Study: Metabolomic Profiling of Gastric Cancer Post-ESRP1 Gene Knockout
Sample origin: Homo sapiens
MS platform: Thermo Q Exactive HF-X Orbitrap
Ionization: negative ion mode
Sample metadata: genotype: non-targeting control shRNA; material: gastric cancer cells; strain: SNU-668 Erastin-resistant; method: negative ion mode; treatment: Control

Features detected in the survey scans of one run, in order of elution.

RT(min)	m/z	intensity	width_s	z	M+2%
3.66	422.1562	3.2e5	2	-	-
3.66	178.0501	3.4e5	4	-	-
3.67	252.0874	1.4e6	3	-	-
3.69	110.9249	1.2e6	18	-	-
3.69	96.9590	3.2e6	7	-	-
3.69	128.8910	2.1e6	1	-	-
3.69	197.7553	2.8e5	13	-	-
3.69	356.1822	5.0e5	3	-	-
3.69	401.2035	3.8e5	4	-	-
3.70	573.3239	3.6e5	3	-	-
3.70	92.9269	3.0e6	3	-	-
3.71	89.0385	3.4e5	12	-	-
3.73	80.9737	2.3e6	3	-	-
3.74	358.1980	3.1e5	2	-	-
3.74	189.8699	5.1e5	104	-	-
3.76	223.8482	6.9e5	117	1	-
3.76	810.8210	5.9e5	2	2	-
3.76	742.8234	3.5e5	3	2	-
3.78	745.3362	5.7e5	3	1	-
3.79	174.9553	1.1e6	80	-	-
3.79	219.8449	4.7e5	122	-	-
3.80	318.1091	1.2e6	3	1	-
3.81	92.9269	3.1e6	5	-	-
3.81	94.9239	2.2e6	35	-	-
3.81	215.8679	1.9e6	135	-	-
3.81	108.9008	6.4e5	10	-	-
3.81	110.9249	1.5e6	5	-	-
3.81	342.1666	3.0e5	9	-	-
3.82	128.8911	2.4e6	7	-	-
3.82	389.1461	3.9e5	3	1	-
3.82	80.9737	2.3e6	4	-	-
3.82	197.8578	3.2e5	12	-	-
3.83	388.2003	3.7e5	5	1	-
3.83	128.0342	1.3e6	79	-	-
3.84	197.7555	3.2e5	5	-	-
3.85	92.9269	3.1e6	1	-	-
3.85	96.9590	2.3e6	2	-	-
3.86	484.2402	6.3e5	3	1	-
3.86	188.0921	1.4e6	3	-	-
3.87	80.9737	2.4e6	3	-	-
3.87	110.9249	1.5e6	4	-	-
3.87	197.8585	3.2e5	4	-	-
3.87	89.0388	3.2e5	4	-	-
3.88	92.9269	3.2e6	3	-	-
3.88	131.0703	7.0e5	4	-	-
3.88	344.1822	3.4e5	3	-	-
3.89	80.9737	2.5e6	2	-	-
3.90	530.2455	1.1e6	3	1	-
3.90	217.8650	1.4e6	124	-	-
3.90	187.8728	7.8e5	118	-	-
3.91	197.7559	3.1e5	6	-	-
3.91	96.9590	2.5e6	4	-	-
3.91	652.2100	3.0e5	3	1	-
3.92	331.0860	3.9e5	3	-	-
3.92	89.0076	3.2e5	4	-	-
3.93	358.1979	8.4e5	3	1	-
3.93	309.1042	3.4e5	4	-	-
3.93	367.0498	3.0e5	3	1	103
3.94	92.9269	3.2e6	2	-	-
3.95	94.9241	2.0e6	3	-	-
3.95	159.0654	9.7e5	3	-	-
3.96	128.8911	3.0e6	5	-	-
3.96	197.8590	3.3e5	3	-	-
3.96	96.9589	2.2e6	2	-	-
3.96	659.2518	4.8e5	3	-	-
3.96	89.0390	3.0e5	4	-	-
3.97	743.4045	1.4e6	3	1	-
3.97	243.1711	3.2e5	3	-	-
3.98	197.7561	3.1e5	3	-	-
3.98	96.9590	2.2e6	2	-	-
3.98	306.0467	5.6e5	3	1	15
3.98	295.1063	4.1e5	4	-	-
3.98	344.1822	3.2e5	3	-	-
3.99	228.0428	9.2e5	4	-	-
3.99	229.1189	9.2e5	3	1	-
3.99	74.0236	7.2e5	4	-	-
3.99	250.0249	6.8e5	4	-	-
3.99	260.0538	3.2e5	3	-	-
3.99	317.0880	3.0e5	2	-	-
3.99	130.0863	1.8e6	19	-	-
3.99	285.9891	7.7e5	3	1	71
3.99	296.0178	7.4e5	4	1	49
4.00	89.0389	3.1e5	3	-	-
4.00	91.0186	7.5e5	3	-	-
4.01	92.9269	3.6e6	5	-	-
4.01	94.9239	2.4e6	6	-	-
4.01	96.9590	2.2e6	2	-	-
4.01	108.9008	7.5e5	18	-	-
4.01	197.8589	3.4e5	3	-	-
4.02	110.9249	1.7e6	3	-	-
4.02	221.8512	7.0e5	117	-	-
4.02	80.9737	2.7e6	9	-	-
4.02	82.9708	1.1e6	45	-	-
4.02	91.0058	3.5e5	6	-	-
4.03	90.9863	7.4e5	3	-	-
4.03	197.7563	3.3e5	7	-	-
4.04	241.1190	1.0e6	3	1	-
4.04	350.1352	4.5e5	3	-	-
4.05	430.1374	3.6e5	3	-	-
4.05	376.1532	3.3e5	3	-	-
